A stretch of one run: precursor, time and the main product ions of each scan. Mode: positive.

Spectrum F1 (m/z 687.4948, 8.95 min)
mz,intensity
115.1114,36
117.0907,26
173.1533,100
174.1563,15
175.1317,14
214.1528,10
231.1956,32
233.1741,17
249.1132,9
289.2344,21
311.2213,13
313.2006,9
361.2301,8
369.2621,15
371.2434,16
387.2680,12
401.2300,20
403.2450,35
404.2458,9
427.2982,13
429.2773,19
431.2731,9
445.3127,14
485.3476,17
487.3271,11
488.3288,9
503.3515,14
504.3557,8
543.3875,9
544.3939,8
545.3664,11
601.4266,9
603.4070,9
619.4427,10
685.4377,24
685.5181,91

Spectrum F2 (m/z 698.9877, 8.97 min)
mz,intensity
115.1118,2
117.0912,1
173.1540,5
185.1353,1
214.1567,1
231.1947,2
311.2200,1
313.1975,1
369.2603,1
371.2408,1
387.2712,1
427.3036,1
429.2812,1
485.3422,1
679.4597,1
698.9877,100

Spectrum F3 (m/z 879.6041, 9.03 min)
mz,intensity
89.0598,4
97.1030,4
101.0622,3
101.0962,3
105.0712,3
117.0915,4
133.0869,9
135.1064,4
171.1380,100
172.1420,16
177.1155,8
199.1699,3
227.1979,3
229.1449,3
251.1562,3
283.2614,7
284.2661,3
303.2175,3
309.2773,13
331.1774,3
333.1879,4
347.2398,4
361.2427,4
377.2149,7
421.2490,3
463.2484,3
475.2893,3
761.5347,3
794.0378,4
834.6063,3
837.5618,3
875.5784,4
876.6219,7
877.5836,5
877.6271,14
879.6075,20

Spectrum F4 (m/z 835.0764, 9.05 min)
mz,intensity
87.0444,1
89.0596,4
111.1155,1
117.0899,2
133.0865,5
171.1386,100
172.1418,13
177.1119,5
207.1284,1
215.1645,4
221.1387,1
229.1408,2
243.1233,2
259.1919,2
265.1625,2
289.1636,3
290.1703,1
303.2153,2
309.1945,1
309.2797,2
333.1917,2
347.2440,2
377.2152,3
421.2421,2
463.2466,1
471.3278,2
499.3577,2
513.3767,2
831.6071,1
832.6024,4
833.0925,3
835.0773,5

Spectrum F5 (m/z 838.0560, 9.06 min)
mz,intensity
87.0419,2
89.0597,2
133.0859,2
171.1385,100
171.1711,2
172.1399,11
177.1127,5
207.1323,2
215.1637,3
227.1988,5
229.1421,2
241.2183,2
251.1575,2
259.1898,2
289.1646,2
303.2166,3
309.2793,4
331.1769,2
333.1883,2
341.1605,2
375.2017,2
377.2145,5
378.2144,2
421.2429,4
457.3088,2
463.2518,2
471.3330,2
485.3449,2
543.3849,3
551.3124,2
835.0760,6
835.5776,13
836.0777,4
838.0553,75

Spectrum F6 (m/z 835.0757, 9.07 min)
mz,intensity
89.0597,4
95.0851,1
125.0968,1
127.1113,3
133.0863,5
135.1040,1
159.0993,2
171.1381,100
172.1424,11
173.1334,2
177.1117,3
215.1672,3
219.1207,2
221.1365,2
253.2905,2
259.1898,3
283.1712,1
289.1643,2
295.1810,2
303.2190,3
309.2794,4
310.2798,2
333.1919,5
341.3419,2
377.2129,5
385.3672,1
386.3660,1
421.2368,2
513.3858,2
595.3227,1
750.0048,2
806.5594,1
831.6107,3
832.6092,5
833.1004,2
835.0714,6

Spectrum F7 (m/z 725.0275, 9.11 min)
mz,intensity
115.0742,7
115.1121,47
117.0910,31
133.0851,8
173.1537,100
174.1570,18
175.1342,17
185.1355,15
199.1698,89
200.1718,21
214.1557,11
231.1956,45
232.1975,9
233.1747,17
255.1581,7
289.2395,10
311.2200,9
333.1903,9
347.2756,7
369.2602,12
371.2406,14
387.2716,8
427.3031,9
429.2829,14
430.2850,7
445.3128,8
485.3436,9
487.3249,13
543.3915,8
561.3986,8
601.4249,7

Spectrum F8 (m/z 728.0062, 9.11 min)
mz,intensity
115.1121,3
116.1146,1
117.0923,1
173.1534,8
174.1574,1
185.1343,2
199.1698,5
200.1730,1
214.1563,1
231.1960,2
255.1607,1
289.2378,1
311.2167,1
313.1977,1
369.2607,2
371.2430,2
387.2729,1
427.3030,2
429.2835,2
485.3412,1
487.3234,1
503.3550,1
621.4172,1
679.4547,1
728.0081,100

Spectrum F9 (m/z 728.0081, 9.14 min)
mz,intensity
115.1113,2
117.0907,1
171.1389,3
173.1537,6
174.1563,1
185.1355,1
214.1565,1
231.1958,2
289.2375,1
311.2198,1
369.2625,1
371.2401,1
387.2730,1
427.3039,1
429.2829,1
487.3260,1
679.4604,1
728.0085,100

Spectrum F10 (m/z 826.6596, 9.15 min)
mz,intensity
89.0589,3
113.1343,2
133.0873,3
151.1127,2
171.1386,100
172.1187,2
172.1421,11
173.1433,2
177.1088,3
215.1655,3
221.1386,3
225.2560,2
227.2062,2
228.1268,2
255.2312,2
256.2381,2
281.2499,2
283.2690,4
303.2183,3
304.2236,2
309.1666,2
313.3167,2
329.1597,4
331.1616,2
347.1843,2
351.2128,2
429.2715,2
569.3420,2
571.3578,2
683.4750,2
749.4985,3
750.0020,2
781.5521,2
823.5403,2
823.5900,2
826.6559,12

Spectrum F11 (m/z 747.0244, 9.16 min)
mz,intensity
89.0596,3
97.1007,1
117.0909,1
127.1112,3
133.0851,6
171.1385,100
172.1412,13
173.1436,2
177.1113,5
199.1683,1
207.1335,1
215.1653,2
221.1391,1
253.2891,2
259.1888,2
289.1599,2
297.3153,1
303.2165,2
309.2783,2
310.2839,1
333.1872,4
375.1988,1
377.2151,3
385.2509,1
421.2424,2
463.2548,2
529.3723,2
743.5622,2
744.5655,1
747.0255,2

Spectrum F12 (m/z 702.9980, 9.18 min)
mz,intensity
89.0599,2
117.0921,1
127.1111,2
133.0860,4
171.1384,100
172.1419,12
177.1133,3
215.1649,2
221.1400,1
289.1627,2
303.2159,1
333.1885,3
377.2124,3
419.2271,1
421.2369,2
701.4969,4
703.0021,1

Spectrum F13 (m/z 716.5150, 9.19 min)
mz,intensity
97.1018,14
99.0798,14
115.0755,19
115.1116,52
117.0927,55
171.1384,60
172.1411,19
173.1541,100
174.1615,20
199.1677,24
231.1963,43
233.1784,17
283.2626,20
305.1320,12
307.2621,19
311.2159,25
313.2020,13
371.2406,22
385.2621,12
387.2703,13
427.3029,14
429.2864,20
487.3266,14
503.3558,12
543.3930,17
545.3591,12
601.4294,23
645.4559,20
659.4636,15
675.4697,18
713.4655,25
713.5305,17
714.4834,12
714.4938,19
714.5466,23
716.5082,20

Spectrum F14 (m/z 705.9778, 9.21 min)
mz,intensity
89.0593,2
127.1114,2
171.1386,96
172.1422,11
173.1427,2
177.1121,3
199.1695,2
215.1632,4
227.2005,2
251.1583,2
259.1888,2
289.1636,3
303.2164,4
333.1883,5
334.1886,2
377.2114,4
378.2183,2
419.2269,2
421.2411,3
702.9902,3
703.5049,6
704.0062,2
705.9762,100

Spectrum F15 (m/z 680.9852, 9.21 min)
mz,intensity
89.0597,2
109.1012,1
117.0907,1
127.1122,1
133.0859,4
171.1384,100
172.1425,10
173.1451,2
177.1130,2
215.1634,2
251.1567,2
289.1613,2
303.2165,1
333.1888,3
375.2003,1
377.2142,3
419.2255,1
421.2387,1

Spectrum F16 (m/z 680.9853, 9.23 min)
mz,intensity
89.0593,2
117.0906,1
127.1118,2
133.0864,5
171.1388,100
172.1421,12
173.1424,1
177.1133,2
215.1655,2
289.1616,2
303.2166,1
333.1890,3
334.1933,1
377.2140,2
421.2407,1

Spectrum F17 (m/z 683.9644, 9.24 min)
mz,intensity
89.0585,2
127.1128,2
133.0859,2
171.1387,100
172.1419,16
289.1594,2
303.2160,2
314.2459,2
333.1890,4
377.2184,4
401.2301,6
421.2412,3
429.2582,2
499.3559,2
507.2760,2
681.5576,5
683.9641,91

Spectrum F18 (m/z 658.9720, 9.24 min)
mz,intensity
89.0603,2
109.1010,2
117.0921,1
127.1120,2
133.0860,4
171.1386,100
172.1421,12
173.1425,1
177.1143,2
215.1626,2
289.1628,1
303.2181,2
333.1886,3
375.2075,1
377.2171,2
421.2431,1
651.3929,1

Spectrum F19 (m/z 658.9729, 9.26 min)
mz,intensity
89.0600,2
127.1122,2
133.0858,4
171.1388,100
172.1418,9
177.1134,2
215.1645,3
289.1613,1
303.2144,1
333.1897,3
345.2038,1
345.2388,1
377.2153,2
419.2283,1
421.2391,1

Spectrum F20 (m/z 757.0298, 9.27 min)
mz,intensity
115.1116,4
117.0911,2
173.1539,8
174.1570,2
185.1350,2
214.1573,2
231.1971,2
233.1753,1
243.1783,1
289.2368,1
311.2196,2
369.2619,1
371.2424,2
387.2722,1
427.3052,1
429.2826,2
430.2838,1
445.3116,1
485.3460,1
487.3262,1
503.3515,1
545.3660,1
561.3975,1
737.5061,1
738.5088,1
755.5228,1
757.0294,100

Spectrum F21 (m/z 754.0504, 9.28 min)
mz,intensity
115.1118,47
117.0912,40
173.1540,100
174.1573,12
175.1331,12
185.1353,16
214.1554,24
227.2008,7
231.1961,37
233.1759,14
272.1949,7
289.2365,16
311.2195,14
313.1983,14
347.2793,7
369.2615,12
371.2404,20
372.2461,8
387.2717,10
427.3015,11
429.2831,20
430.2860,7
445.3120,10
485.3454,8
487.3253,8
543.3854,10
561.3962,6
601.4259,8
621.4216,7
751.6004,12

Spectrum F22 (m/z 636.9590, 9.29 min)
mz,intensity
89.0585,2
109.1029,1
127.1124,3
133.0855,2
171.1385,100
172.1419,10
173.1436,1
177.1142,3
215.1644,2
289.1624,2
333.1882,4
377.2160,2
411.3622,3
419.2266,1
421.2419,2
463.2542,1

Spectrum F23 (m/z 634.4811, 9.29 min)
mz,intensity
89.0591,3
117.0928,2
127.1112,2
131.0723,1
133.0861,3
171.1383,100
172.1426,11
173.1432,2
175.0983,1
177.1127,2
215.1626,3
251.1530,1
281.2482,3
283.2659,2
289.1624,2
303.2157,2
333.1890,2
347.2122,1
348.2224,1
377.2120,2
411.3598,2
421.2415,1
463.2448,1
465.2692,1
527.3875,1
529.3779,1
607.3702,1
631.4758,2
632.4907,1
634.4793,1

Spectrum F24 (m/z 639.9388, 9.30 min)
mz,intensity
87.0426,3
101.0721,2
171.1388,100
172.1402,12
173.1456,5
177.1142,3
199.1726,3
215.1644,3
277.1502,3
283.2628,3
289.1678,5
311.2963,3
331.1769,3
333.1879,8
377.2112,3
411.3617,3
419.2230,4
421.2392,3
527.4067,3
637.4980,10
639.9378,76

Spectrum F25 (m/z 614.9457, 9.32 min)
mz,intensity
89.0597,1
117.0920,1
127.1128,3
133.0867,4
171.1383,100
172.1423,12
173.1455,1
177.1140,2
199.0941,1
199.1672,1
215.1655,2
283.2644,1
289.1607,2
303.2162,1
317.1684,2
319.1826,1
329.2110,2
333.1854,2
377.2123,3
419.2259,1
421.2442,2
607.3661,1
612.4879,2

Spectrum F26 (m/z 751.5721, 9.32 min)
mz,intensity
115.1120,43
116.1155,5
117.0910,25
173.1539,100
174.1574,9
175.1335,20
185.1346,5
214.1553,11
227.2027,7
231.1959,42
232.2011,5
233.1755,21
255.1566,6
269.2465,5
289.2379,9
291.2150,5
311.2207,8
313.1981,5
347.2797,7
369.2596,14
371.2406,19
387.2701,9
427.3030,10
429.2816,17
485.3450,5
487.3218,8
543.3843,6
545.3614,5
601.4260,6
619.4438,5
679.4595,7
751.5623,5

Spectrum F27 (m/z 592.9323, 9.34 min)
mz,intensity
89.0595,2
97.1022,1
109.1019,2
127.1115,4
133.0863,2
171.1384,100
172.1418,12
177.1142,2
215.1652,2
333.1868,3
334.1896,1
377.2124,2
421.2438,1
443.2981,1
463.2505,1

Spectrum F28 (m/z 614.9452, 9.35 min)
mz,intensity
87.0463,5
109.0956,5
117.0913,7
155.1424,5
161.0904,5
171.1377,41
172.1412,8
177.1134,8
178.1148,9
199.1433,6
199.1704,42
200.1719,14
203.1290,6
208.1407,5
215.1691,5
227.2043,5
253.2106,5
255.2357,6
277.1875,7
283.2618,13
285.2279,5
291.1898,5
307.1926,8
319.1846,5
329.2021,7
371.2271,6
377.2117,5
413.2919,5
457.3727,6
499.3818,5
561.3234,5
596.3158,5
611.4852,58
612.3336,5
612.4885,100

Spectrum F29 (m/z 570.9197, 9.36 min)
mz,intensity
89.0593,4
97.0992,4
109.1020,3
124.0879,3
127.1105,5
133.0841,4
171.1382,100
172.1407,14
173.1454,2
177.1124,2
199.1724,2
215.1632,2
261.1503,2
289.1750,4
290.1793,2
331.1781,2
333.1857,4
377.2166,2
419.2514,2
421.2420,2
567.4511,2
568.4591,2
569.3148,2

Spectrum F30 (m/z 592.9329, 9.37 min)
mz,intensity
77.0380,3
89.0587,4
117.1344,3
127.1101,4
133.0856,4
171.1384,100
172.1408,16
195.1233,4
199.1693,3
221.1384,5
255.2936,3
259.1893,4
279.1614,4
279.2328,3
289.1603,3
310.3135,5
333.1870,6
377.2128,3
391.2795,3
421.2393,3
473.2821,3
545.3658,3
590.4507,3

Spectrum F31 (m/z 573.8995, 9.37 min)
mz,intensity
88.0470,3
171.1387,100
172.1434,16
227.1983,8
261.1497,3
289.1796,5
291.1899,3
333.1833,5
343.2207,3
377.2125,7
391.1913,4
421.2372,4
571.4293,5
571.5092,4
573.8980,59

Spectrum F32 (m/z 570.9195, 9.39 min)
mz,intensity
117.0921,6
124.0853,6
127.1140,8
141.1304,4
171.1386,100
172.1421,20
173.1452,6
175.1128,4
189.0843,4
199.1709,9
255.2301,5
261.1422,10
263.9572,4
289.1683,7
309.2672,5
311.2953,6
333.1899,7
335.1825,4
337.1651,5
377.2147,8
485.3407,5
567.4656,5
568.4561,7

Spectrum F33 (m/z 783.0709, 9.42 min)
mz,intensity
87.0446,10
115.1115,27
116.1156,9
117.0899,16
173.1540,100
174.1582,14
175.1355,11
214.1606,14
227.1971,8
231.1958,32
233.1779,17
243.1750,11
255.1569,8
255.2331,16
281.2479,20
282.2479,10
283.2630,10
284.2697,11
289.2393,11
290.2411,9
311.2213,11
369.2599,21
371.2433,20
387.2714,14
429.2831,22
487.3149,9
543.3869,14
561.3980,8
601.4300,13
737.4977,10
779.5659,9

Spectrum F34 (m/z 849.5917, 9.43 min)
mz,intensity
87.0462,3
102.0738,2
117.0933,3
133.0855,5
155.1445,3
157.1234,3
177.1132,3
183.2150,2
193.1202,2
199.1707,100
200.1739,10
241.1479,2
255.2326,4
265.1852,2
269.2455,2
283.2636,2
289.1637,4
290.1675,2
307.2849,2
309.2767,2
331.2491,2
333.1884,6
334.1905,2
377.2139,6
421.2423,2
515.3580,2
811.4955,2
811.5454,2
846.5689,3
846.6237,4
847.1086,3
847.6010,4
849.5876,12

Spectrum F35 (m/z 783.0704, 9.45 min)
mz,intensity
115.1117,45
117.0911,38
173.1541,100
174.1570,14
175.1349,13
185.1341,18
199.1689,10
214.1567,11
227.1996,30
228.2042,10
231.1954,50
233.1763,12
243.1752,7
255.2346,9
272.1983,7
289.2368,10
301.2203,9
307.2472,9
311.2182,10
369.2603,14
371.2420,22
387.2709,15
427.3028,10
429.2838,23
445.3114,14
485.3468,8
487.3242,10
543.3871,9
545.3704,8
717.5142,9
775.5551,8

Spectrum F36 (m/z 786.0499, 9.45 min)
mz,intensity
115.1113,3
117.0911,2
173.1538,8
174.1569,1
185.1341,2
199.1713,1
214.1567,2
227.2012,1
231.1955,3
255.2346,1
289.2363,2
311.2231,1
311.2973,1
347.2820,1
369.2605,2
371.2385,2
427.3047,1
429.2806,2
445.3124,1
446.3182,1
487.3237,1
488.3260,1
501.2833,1
544.3839,1
717.5159,1
783.5883,2
786.0509,100

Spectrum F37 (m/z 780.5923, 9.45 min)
mz,intensity
115.1116,37
117.0908,24
157.1225,5
173.1540,100
174.1557,13
175.1328,15
185.1358,7
199.1700,15
214.1546,6
227.2014,17
228.2022,5
231.1954,31
232.2005,7
233.1756,20
289.2361,10
291.2177,5
307.2448,5
309.2817,5
311.2195,4
347.2760,8
369.2607,10
371.2392,8
387.2716,6
424.3268,4
427.3035,6
429.2798,13
445.3130,7
485.3471,8
487.3172,7
503.3572,6
543.3829,7
601.4260,5
619.4457,5
777.5643,7
777.5734,7
778.5756,7

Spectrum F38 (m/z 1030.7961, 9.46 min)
mz,intensity
85.0898,3
87.0429,3
89.0616,3
97.0977,3
99.1196,3
111.1184,3
131.0674,3
133.0861,7
145.1017,4
163.0730,3
171.1382,100
172.1416,12
199.1702,6
215.1635,9
227.2001,4
233.1801,3
249.1486,6
253.2853,4
270.9197,4
275.2240,3
283.2630,5
303.2159,5
304.2181,5
307.2671,3
312.3003,3
313.2830,4
341.3416,4
342.3479,3
448.3065,3
466.3069,3
504.4311,3
549.4149,3
807.9935,3
916.1887,4
1027.7219,6
1030.8000,25

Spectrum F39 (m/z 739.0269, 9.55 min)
mz,intensity
81.0695,1
89.0600,2
117.0932,2
121.1013,1
133.0868,5
155.1420,1
177.1121,2
199.1702,100
200.1723,17
201.1771,1
243.1982,2
255.2311,3
265.1759,1
283.2625,2
289.1597,2
331.1751,1
331.2499,1
333.1892,5
341.3385,1
375.1952,1
377.2145,3
421.2413,1
457.3205,1
471.3307,1
485.3381,1
736.4671,1
739.0227,2

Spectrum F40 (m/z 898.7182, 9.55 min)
mz,intensity
87.0474,1
89.0601,4
117.0908,2
125.1327,1
127.1090,1
133.0867,3
171.1385,100
172.1422,12
177.1145,3
183.2124,2
199.1686,1
215.1645,4
216.1686,1
221.1401,2
227.2010,6
228.2053,2
241.2163,1
242.2256,1
253.2897,2
259.1939,2
283.2627,11
284.2681,3
303.2157,5
305.1800,1
327.2013,1
342.3456,1
347.2134,1
385.3751,2
429.2487,1
470.3238,1
615.4260,2
895.6422,1
896.6603,1
896.7014,2
898.7139,18

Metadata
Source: Homo sapiens
Acquired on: maXis
Preparation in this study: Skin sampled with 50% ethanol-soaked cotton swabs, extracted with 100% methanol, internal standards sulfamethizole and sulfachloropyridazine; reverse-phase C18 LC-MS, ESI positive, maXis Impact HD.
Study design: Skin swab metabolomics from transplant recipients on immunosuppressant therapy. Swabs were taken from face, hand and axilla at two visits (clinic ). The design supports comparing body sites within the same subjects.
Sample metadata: treatment: immunosuppressant therapy after organ transplant; material: face skin swab; clinical group: transplant recipients, chronic illness; time: clinic visit; extract: methanol 100%; side: Left; method: reverse phase C18, ESI positive, maXis Impact HD
Dataset: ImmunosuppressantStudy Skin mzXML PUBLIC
